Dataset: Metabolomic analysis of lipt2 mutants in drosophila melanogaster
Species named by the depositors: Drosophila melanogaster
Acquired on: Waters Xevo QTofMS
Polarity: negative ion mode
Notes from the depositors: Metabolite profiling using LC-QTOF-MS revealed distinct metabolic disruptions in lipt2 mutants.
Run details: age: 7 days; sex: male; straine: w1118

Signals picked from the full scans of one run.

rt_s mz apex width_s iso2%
532 108.902 2.7e1 36 -
532 129.053 4.1e0 8 -
533 114.054 4.1e0 3 -
533 114.020 3.0e0 11 -
533 115.040 2.7e1 20 -
533 238.993 1.4e1 12 -
534 182.831 3.0e0 6 -
535 142.018 1.9e1 10 -
535 197.809 7.1e0 5 -
535 192.100 5.1e0 8 -
536 60.019 8.1e0 4 -
536 153.868 3.0e0 5 -
537 104.953 5.1e0 7 -
538 74.941 1.1e1 11 -
538 71.050 4.1e0 6 -
538 240.070 2.0e0 6 -
539 118.929 2.4e1 32 -
539 159.067 1.5e1 6 -
539 170.828 4.5e0 5 -
539 199.800 4.1e0 7 -
539 186.071 3.0e0 6 -
540 119.034 2.8e1 63 -
540 157.347 2.0e0 6 -
540 335.052 2.0e0 3 -
540 144.973 1.3e1 8 -
540 92.930 1.1e1 6 -
540 159.998 3.4e0 2 -
541 110.897 1.7e1 6 -
541 101.024 6.1e0 11 -
541 85.032 5.1e0 8 -
542 120.927 8.1e0 8 -
542 100.929 1.4e1 6 -
542 240.956 7.1e0 6 -
542 94.924 5.1e0 3 -
542 112.895 4.4e0 3 -
542 128.038 4.1e0 10 -
542 255.832 3.0e0 6 -
543 96.959 8.1e0 6 -
543 282.141 3.0e0 6 -
544 60.019 9.1e0 7 -
545 129.023 1.0e1 4 -
545 130.943 1.7e1 14 -
545 202.988 1.6e1 24 -
546 112.037 2.0e0 10 -
547 200.094 1.8e1 15 -
547 118.967 1.1e1 8 -
547 134.899 4.1e0 11 -
547 112.045 3.5e0 6 -
547 89.025 1.3e1 12 -
547 102.957 1.2e1 29 -
548 112.896 5.1e0 8 -
549 173.082 1.3e1 11 -
549 102.955 1.1e1 5 -
549 199.802 7.1e0 10 -
549 223.014 4.9e0 5 -
550 143.973 1.2e1 7 -
550 120.925 8.6e0 5 -
550 114.060 7.1e0 8 -
551 161.080 1.9e1 6 -
551 94.923 6.9e0 6 -
551 90.996 2.0e0 4 -
552 92.929 9.1e0 8 -
552 74.939 9.1e0 6 -
552 280.133 5.6e0 4 -
552 164.928 3.0e0 5 -
553 202.098 1.2e1 6 -
554 184.058 1.0e1 4 -
555 130.944 2.0e1 8 -
555 87.044 1.3e1 10 -
555 100.934 1.2e1 10 -
555 205.080 4.1e0 5 -
556 96.959 9.1e0 8 -
557 143.072 2.0e1 9 -
557 120.928 9.1e0 4 -
557 191.022 4.1e0 4 -
558 108.899 2.3e1 6 -
558 129.019 1.4e1 6 -
558 117.016 6.1e0 10 -
558 322.954 6.1e0 6 -
559 217.052 1.7e1 4 -
559 112.897 7.1e0 8 -
559 101.934 2.0e0 6 -
560 144.976 1.2e1 4 -
560 104.953 6.1e0 13 -
561 320.999 3.0e0 6 -
561 128.956 2.7e1 6 -
561 169.049 1.6e1 15 -
561 89.023 1.4e1 22 -
561 162.081 3.0e0 6 -
561 103.038 3.0e0 8 -
562 151.038 1.4e1 4 -
562 254.969 9.8e0 8 -
563 501.946 1.8e1 8 -
563 101.022 7.1e0 3 -
564 74.941 1.0e1 5 -
564 129.016 7.1e0 8 -
565 891.006 2.8e1 6 -
565 134.893 2.1e1 4 -
565 129.087 1.4e1 14 -
565 195.812 1.4e1 7 -
565 143.070 1.3e1 6 -
566 200.093 2.4e1 21 -
566 217.048 2.0e1 7 -
566 545.981 1.9e1 5 -
566 202.094 1.9e1 12 -
566 537.900 1.4e1 5 -
566 117.017 8.5e0 8 -
566 85.027 4.1e0 6 -
566 537.908 2.3e1 6 -
566 197.806 2.1e1 7 -
566 184.061 7.1e0 6 -
566 131.069 7.1e0 6 -
566 159.058 7.1e0 3 -
566 156.902 2.0e0 4 -
567 187.020 2.0e1 4 -
567 144.974 1.0e1 8 -
567 99.043 6.1e0 4 -
568 197.810 2.2e1 10 -
568 159.990 4.1e0 8 -
568 137.038 4.1e0 7 -
568 182.982 6.1e0 4 -
568 126.060 2.0e0 6 -
569 186.072 6.1e0 6 -
569 136.888 5.1e0 6 -
570 336.957 7.9e0 5 -
570 118.968 4.4e0 5 -
570 112.983 1.5e1 6 -
570 61.020 6.1e0 4 -
571 191.092 1.7e1 23 -
571 224.982 6.1e0 6 -
572 120.924 7.1e0 5 -
572 174.114 3.0e0 6 -
573 217.052 1.5e1 5 -
573 240.966 5.1e0 6 -
574 118.927 2.0e1 16 -
574 110.898 1.9e1 18 -
574 161.080 1.5e1 6 -
574 112.894 5.1e0 8 -
575 91.003 3.0e0 8 -
576 145.012 2.6e1 4 -
576 238.994 1.1e1 5 -
576 101.023 7.1e0 4 -
577 119.034 2.3e1 14 -
577 195.808 1.6e1 7 -
577 102.957 1.3e1 8 -
578 60.018 8.7e0 15 -
578 94.928 6.1e0 6 -
578 157.994 2.5e1 13 -
578 100.932 1.1e1 5 -
579 254.966 9.1e0 6 -
580 100.935 1.4e1 15 -
580 151.042 8.3e0 6 -
580 114.055 6.1e0 4 -
580 112.896 5.1e0 7 -
580 115.040 5.4e0 6 -
581 129.019 8.1e0 6 -
582 130.947 1.8e1 14 -
582 200.097 1.7e1 10 -
582 379.044 7.1e0 2 -
582 150.061 3.0e0 8 -
583 108.902 2.8e1 34 -
583 175.058 2.4e1 3 -
583 169.052 1.4e1 4 -
583 219.040 1.3e1 5 -
583 74.941 8.1e0 13 -
583 87.010 5.1e0 12 -
584 223.020 4.1e0 6 -
585 117.015 7.0e0 2 -
585 352.947 6.1e0 4 -
585 155.068 1.9e1 5 -
585 240.962 6.1e0 6 -
586 110.898 1.6e1 4 -
586 305.044 1.5e1 5 -
586 115.040 7.1e0 15 -
586 316.878 4.1e0 6 -
586 154.033 2.0e0 5 -
587 116.973 2.5e1 17 -
587 238.995 1.5e1 5 -
587 147.063 5.1e0 8 -
588 101.028 7.1e0 6 -
589 100.930 9.9e0 13 -
589 136.888 5.1e0 2 -
589 427.020 5.1e0 5 -
591 87.047 9.8e0 6 -
591 118.973 8.4e0 6 -
591 280.132 7.1e0 3 -
591 192.952 6.2e0 6 -
591 115.008 4.0e0 4 -
591 215.031 3.0e0 10 -
592 144.974 1.8e1 10 -
593 118.931 2.6e1 27 -
593 191.087 1.6e1 8 -
593 91.003 5.1e0 7 -
594 143.973 9.1e0 4 -
594 110.898 2.3e1 18 -
594 142.019 1.8e1 23 -
594 134.938 1.1e1 8 -
594 219.034 7.1e0 4 -
594 155.002 2.0e0 7 -
595 171.064 1.2e1 4 -
